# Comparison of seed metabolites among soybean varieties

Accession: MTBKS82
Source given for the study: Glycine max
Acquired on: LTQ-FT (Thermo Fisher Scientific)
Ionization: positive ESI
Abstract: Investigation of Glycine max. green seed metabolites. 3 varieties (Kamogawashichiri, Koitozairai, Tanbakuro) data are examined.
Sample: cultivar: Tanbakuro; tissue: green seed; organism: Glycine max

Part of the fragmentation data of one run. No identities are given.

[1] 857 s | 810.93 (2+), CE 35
1223.66 [52]
1222.73 [104]
1221.58 [160]
1167.50 [29]
1166.57 [75]
1165.58 [211]
1164.60 [314]
1067.66 [30]
1066.61 [76]
1065.58 [160]
995.50 [28]
994.41 [82]
794.00 [77]
793.31 [146]
789.23 [46]
788.21 [353]
780.66 [47]
779.48 [28]
738.02 [113]
737.06 [971]
736.39 [1000]
727.76 [100]
724.06 [24]
723.19 [154]
722.46 [136]
681.59 [78]
680.89 [198]
680.10 [945]
667.02 [59]
666.18 [294]
626.49 [33]
611.72 [34]
538.25 [44]
456.28 [40]
439.32 [44]
308.18 [35]

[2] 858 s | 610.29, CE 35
593.34 [20]
592.34 [34]
591.39 [30]
579.42 [14]
578.38 [91]
577.28 [226]
450.35 [30]
449.29 [251]
448.23 [1000]
437.32 [30]
436.19 [126]
435.09 [14]
434.17 [36]
404.35 [23]
399.33 [30]
398.32 [236]
397.32 [975]
396.46 [99]
395.25 [47]
381.31 [17]
380.23 [21]
369.23 [18]
368.14 [99]
366.30 [45]
365.30 [106]
348.16 [15]
336.27 [22]
254.01 [14]
237.25 [18]
236.23 [101]
224.14 [27]
214.34 [17]
196.18 [15]
195.20 [154]
192.26 [21]
174.14 [30]

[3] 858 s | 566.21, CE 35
435.22 [141]
434.15 [1000]

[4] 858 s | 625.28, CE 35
609.57 [33]
608.48 [467]
607.32 [1000]
594.41 [67]
593.35 [157]
591.54 [12]
576.36 [13]
575.49 [19]
534.23 [16]
450.30 [27]
448.23 [17]
436.49 [15]
429.76 [13]
422.33 [18]
414.31 [210]
413.31 [676]
412.28 [30]
411.23 [77]
396.37 [47]
395.41 [167]
383.38 [13]
381.26 [70]
379.97 [11]
379.36 [15]
364.34 [14]
363.28 [22]
354.19 [21]
352.49 [12]
349.36 [22]
324.08 [18]
295.32 [11]
294.16 [25]
238.15 [13]
231.20 [12]
196.26 [26]
195.23 [47]

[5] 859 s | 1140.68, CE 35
1124.68 [26]
1123.70 [75]
1122.76 [160]
1121.70 [457]
1096.53 [11]
1084.73 [72]
1083.73 [244]
1082.67 [564]
1081.65 [1000]
1079.63 [18]
1078.60 [17]
1056.74 [12]
1055.91 [11]
1054.92 [14]
1053.63 [36]
1011.02 [65]
1010.29 [23]
896.60 [14]
881.47 [11]
879.29 [15]
817.46 [10]

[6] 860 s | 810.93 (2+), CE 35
1358.71 [13]
1224.76 [11]
1223.65 [26]
1222.67 [48]
1221.58 [66]
1166.63 [26]
1165.63 [115]
1164.59 [159]
1136.57 [19]
1066.52 [36]
1065.55 [87]
995.56 [18]
994.51 [33]
794.11 [30]
793.17 [98]
789.05 [37]
788.13 [196]
781.66 [11]
779.32 [13]
737.65 [204]
736.64 [1000]
728.43 [36]
727.77 [63]
723.54 [22]
722.67 [108]
681.90 [17]
681.05 [142]
680.05 [557]
671.27 [14]
667.04 [37]
666.11 [154]
611.70 [15]
533.34 [12]
456.44 [24]
421.43 [24]
308.25 [23]

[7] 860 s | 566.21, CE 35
435.21 [118]
434.20 [1000]

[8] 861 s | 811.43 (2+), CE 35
1223.66 [18]
1222.61 [32]
1221.64 [85]
1166.61 [34]
1165.57 [100]
1164.53 [190]
1066.57 [38]
1065.50 [99]
995.48 [36]
994.46 [41]
794.69 [28]
793.90 [40]
793.16 [64]
789.73 [18]
788.90 [47]
788.13 [167]
780.30 [15]
738.12 [62]
737.46 [178]
736.68 [1000]
728.40 [23]
727.72 [53]
723.68 [39]
722.74 [164]
681.41 [33]
680.55 [338]
679.89 [311]
671.99 [15]
666.92 [19]
666.19 [147]
658.37 [22]
538.40 [22]
456.35 [15]
439.28 [18]
421.20 [16]
308.40 [38]

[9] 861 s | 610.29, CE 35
592.35 [33]
591.32 [17]
579.39 [27]
578.48 [63]
577.33 [272]
545.67 [11]
450.25 [28]
449.24 [271]
448.25 [1000]
437.30 [42]
436.19 [151]
434.26 [27]
404.49 [13]
399.30 [34]
398.32 [213]
397.24 [997]
395.11 [35]
381.25 [20]
369.26 [28]
368.24 [93]
366.35 [78]
365.25 [134]
353.54 [19]
348.20 [18]
337.37 [16]
336.36 [13]
322.34 [11]
254.19 [14]
237.18 [12]
236.25 [68]
224.30 [28]
196.20 [24]
195.14 [148]
192.22 [19]
174.25 [30]

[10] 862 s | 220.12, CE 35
203.22 [109]
202.10 [1000]
185.19 [23]
184.16 [312]
175.17 [77]
174.15 [58]
166.19 [13]
156.22 [12]
116.08 [49]
91.12 [20]
90.14 [401]
71.99 [37]

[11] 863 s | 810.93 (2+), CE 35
1224.70 [24]
1223.69 [37]
1222.74 [96]
1221.59 [166]
1166.67 [38]
1165.62 [199]
1164.64 [383]
1136.65 [24]
1066.66 [101]
1065.55 [133]
995.48 [37]
994.59 [69]
794.64 [38]
793.66 [140]
792.83 [86]
789.20 [76]
788.28 [366]
781.78 [26]
780.54 [23]
738.05 [100]
737.10 [967]
736.39 [1000]
728.66 [52]
727.70 [119]
723.46 [96]
722.60 [291]
681.48 [51]
680.56 [543]
679.88 [714]
672.27 [27]
671.35 [48]
667.77 [27]
666.92 [52]
666.10 [274]
609.51 [28]
308.34 [56]

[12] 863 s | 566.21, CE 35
435.18 [134]
434.20 [1000]

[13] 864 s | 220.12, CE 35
203.16 [108]
202.12 [1000]
185.22 [46]
184.11 [275]
175.19 [125]
174.18 [47]
173.32 [12]
116.07 [48]
91.14 [18]
90.02 [419]
72.08 [26]

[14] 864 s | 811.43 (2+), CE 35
1358.69 [15]
1223.82 [19]
1222.57 [64]
1221.64 [71]
1166.74 [47]
1165.64 [133]
1164.64 [197]
1067.58 [22]
1066.52 [44]
1065.56 [76]
995.46 [25]
994.47 [35]
794.47 [20]
793.38 [86]
789.67 [18]
788.91 [36]
788.14 [164]
738.59 [16]
737.58 [229]
736.59 [1000]
728.61 [37]
727.67 [59]
723.66 [38]
722.73 [163]
690.91 [15]
682.08 [22]
681.11 [99]
680.09 [648]
671.40 [36]
667.12 [32]
666.12 [152]
538.39 [26]
456.36 [24]
439.54 [15]
421.46 [17]
308.25 [39]

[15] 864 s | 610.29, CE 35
593.33 [30]
592.26 [53]
591.29 [17]
579.51 [17]
578.34 [81]
577.36 [231]
450.35 [34]
449.29 [264]
448.30 [1000]
437.31 [33]
436.24 [147]
434.26 [28]
404.36 [31]
399.35 [43]
398.27 [266]
397.30 [959]
396.54 [90]
395.35 [37]
381.33 [21]
380.27 [19]
369.30 [25]
368.26 [128]
367.38 [17]
366.28 [46]
365.30 [123]
364.46 [18]
348.55 [13]
336.44 [25]
334.35 [24]
237.25 [17]
236.34 [59]
224.26 [21]
196.09 [20]
195.11 [173]
192.24 [21]
174.14 [21]

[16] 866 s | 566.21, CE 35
435.29 [118]
434.17 [1000]

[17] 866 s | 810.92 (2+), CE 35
1358.84 [25]
1223.62 [44]
1222.66 [71]
1221.63 [118]
1182.66 [29]
1166.57 [53]
1165.56 [157]
1164.56 [317]
1147.83 [28]
1067.60 [38]
1066.49 [68]
1065.50 [118]
995.62 [25]
994.57 [88]
793.82 [99]
793.01 [66]
789.72 [31]
788.67 [160]
787.81 [176]
738.22 [41]
737.09 [877]
736.39 [886]
727.79 [129]
722.75 [228]
713.99 [29]
682.18 [22]
681.04 [187]
680.06 [1000]
671.27 [53]
666.99 [52]
666.10 [238]
609.42 [23]
456.38 [24]
439.35 [25]
421.43 [27]
308.32 [41]

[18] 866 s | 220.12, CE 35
211.36 [15]
204.08 [14]
203.17 [96]
202.08 [1000]
185.19 [30]
184.17 [315]
175.18 [270]
174.15 [69]
173.17 [34]
166.18 [13]
132.07 [18]
116.07 [63]
90.13 [420]
72.05 [21]

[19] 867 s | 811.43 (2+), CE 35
1224.51 [22]
1223.60 [30]
1222.64 [66]
1221.59 [83]
1166.64 [38]
1165.51 [125]
1164.58 [184]
1136.61 [19]
1067.61 [21]
1066.53 [55]
1065.50 [75]
995.56 [28]
994.51 [50]
794.12 [41]
793.22 [67]
788.98 [77]
788.06 [166]
780.50 [13]
737.63 [198]
736.62 [1000]
728.83 [20]
727.84 [62]
723.50 [32]
722.56 [187]
714.29 [13]
681.07 [124]
680.09 [637]
671.78 [22]
666.54 [90]
665.89 [99]
657.39 [13]
538.33 [17]
456.34 [24]
439.16 [19]
421.26 [16]
308.29 [32]

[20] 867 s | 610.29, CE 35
593.43 [23]
592.39 [30]
591.31 [23]
579.43 [20]
578.28 [84]
577.28 [263]
560.38 [14]
450.22 [49]
449.27 [255]
448.27 [1000]
437.30 [18]
436.16 [128]
434.26 [29]
404.20 [12]
399.40 [38]
398.31 [252]
397.25 [956]
396.42 [99]
395.37 [46]
381.35 [23]
380.28 [23]
369.25 [28]
368.38 [104]
367.54 [11]
366.24 [59]
365.24 [124]
348.31 [19]
336.28 [27]
322.20 [16]
242.33 [16]
236.21 [89]
224.33 [30]
196.05 [19]
195.09 [166]
192.28 [18]
174.22 [29]

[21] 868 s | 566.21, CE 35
435.28 [108]
434.20 [1000]

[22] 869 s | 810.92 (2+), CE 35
1222.64 [56]
1221.54 [87]
1167.53 [15]
1166.51 [35]
1165.57 [126]
1164.56 [183]
1136.57 [16]
1067.55 [21]
1066.54 [42]
1065.54 [96]
994.52 [41]
794.18 [42]
793.28 [82]
789.60 [17]
788.65 [106]
787.87 [93]
738.18 [48]
737.47 [178]
736.66 [1000]
735.42 [17]
728.51 [30]
727.61 [51]
723.50 [47]
722.65 [176]
682.19 [15]
681.07 [114]
680.06 [580]
666.98 [32]
666.09 [179]
658.20 [17]
657.20 [16]
538.34 [21]
456.35 [21]
439.03 [21]
421.28 [19]
308.32 [39]

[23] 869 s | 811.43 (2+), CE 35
1223.60 [30]
1222.57 [62]
1221.51 [72]
1166.67 [41]
1165.65 [144]
1164.62 [203]
1067.73 [20]
1066.66 [58]
1065.57 [62]
995.64 [29]
994.47 [41]
794.38 [24]
793.71 [53]
793.07 [72]
788.94 [44]
788.11 [151]
744.93 [15]
738.09 [66]
737.49 [141]
736.65 [1000]
728.57 [26]
727.73 [46]
724.14 [20]
723.49 [18]
722.74 [164]
682.01 [16]
681.08 [142]
680.04 [592]
672.28 [17]
671.44 [33]
667.11 [56]
665.98 [139]
626.40 [27]
439.19 [19]
421.30 [17]
308.26 [27]

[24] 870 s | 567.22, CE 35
436.27 [25]
435.22 [162]
434.20 [1000]

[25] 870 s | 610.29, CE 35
594.50 [15]
593.38 [24]
592.37 [34]
591.17 [12]
579.59 [16]
578.34 [71]
577.38 [272]
560.33 [16]
450.26 [36]
449.25 [275]
448.24 [1000]
437.33 [35]
436.20 [167]
434.33 [27]
413.27 [12]
404.33 [12]
399.27 [25]
398.33 [227]
397.35 [910]
396.64 [133]
395.32 [53]
380.34 [15]
369.22 [25]
368.31 [117]
366.31 [44]
365.31 [118]
348.25 [23]
337.26 [14]
336.35 [15]
236.28 [87]
224.26 [28]
201.20 [12]
196.13 [21]
195.13 [142]
192.12 [12]
174.23 [31]

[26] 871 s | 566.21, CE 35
435.20 [133]
434.21 [1000]

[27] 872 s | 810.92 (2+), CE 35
1359.64 [14]
1223.61 [24]
1222.72 [51]
1221.73 [63]
1166.66 [38]
1165.62 [108]
1164.59 [225]
1066.58 [51]
1065.61 [62]
1037.38 [14]
995.60 [22]
994.44 [44]
793.42 [124]
789.12 [60]
788.16 [147]
780.41 [14]
764.50 [20]
737.51 [193]
736.63 [1000]
728.50 [15]
727.73 [45]
723.40 [43]
722.57 [161]
713.54 [20]
681.10 [150]
680.15 [641]
671.27 [20]
667.19 [31]
666.16 [214]
657.94 [17]
609.44 [17]
538.49 [17]
456.39 [14]
439.28 [22]
421.41 [13]
308.30 [19]

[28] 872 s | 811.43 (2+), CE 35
1223.64 [18]
1222.53 [57]
1221.63 [61]
1166.70 [41]
1165.58 [111]
1164.50 [161]
1067.65 [12]
1066.61 [34]
1065.55 [100]
995.45 [19]
994.46 [58]
794.65 [23]
793.97 [52]
793.24 [69]
789.51 [21]
788.24 [163]
781.41 [14]
780.34 [25]
737.64 [184]
736.66 [1000]
728.62 [30]
727.88 [74]
723.56 [48]
722.64 [177]
681.19 [106]
680.09 [507]
667.14 [49]
666.14 [138]
626.33 [15]
609.37 [12]
555.39 [22]
538.32 [18]
456.34 [19]
421.36 [14]
308.33 [24]
251.19 [13]

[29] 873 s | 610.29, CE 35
593.32 [15]
592.47 [27]
591.43 [15]
580.39 [13]
579.41 [19]
578.34 [74]
577.34 [214]
560.34 [13]
450.35 [33]
449.24 [252]
448.25 [913]
437.21 [28]
436.20 [130]
434.31 [25]
413.39 [19]
404.30 [19]
399.31 [26]
398.31 [243]
397.28 [1000]
395.28 [37]
380.27 [17]
369.28 [22]
368.33 [90]
367.55 [26]
366.31 [50]
365.25 [147]
348.13 [20]
337.24 [12]
336.38 [21]
242.11 [11]
237.30 [14]
236.21 [81]
224.17 [22]
195.08 [132]
192.18 [20]
174.23 [39]

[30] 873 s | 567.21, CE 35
528.13 [13]
436.27 [26]
435.23 [136]
434.11 [1000]
386.95 [11]
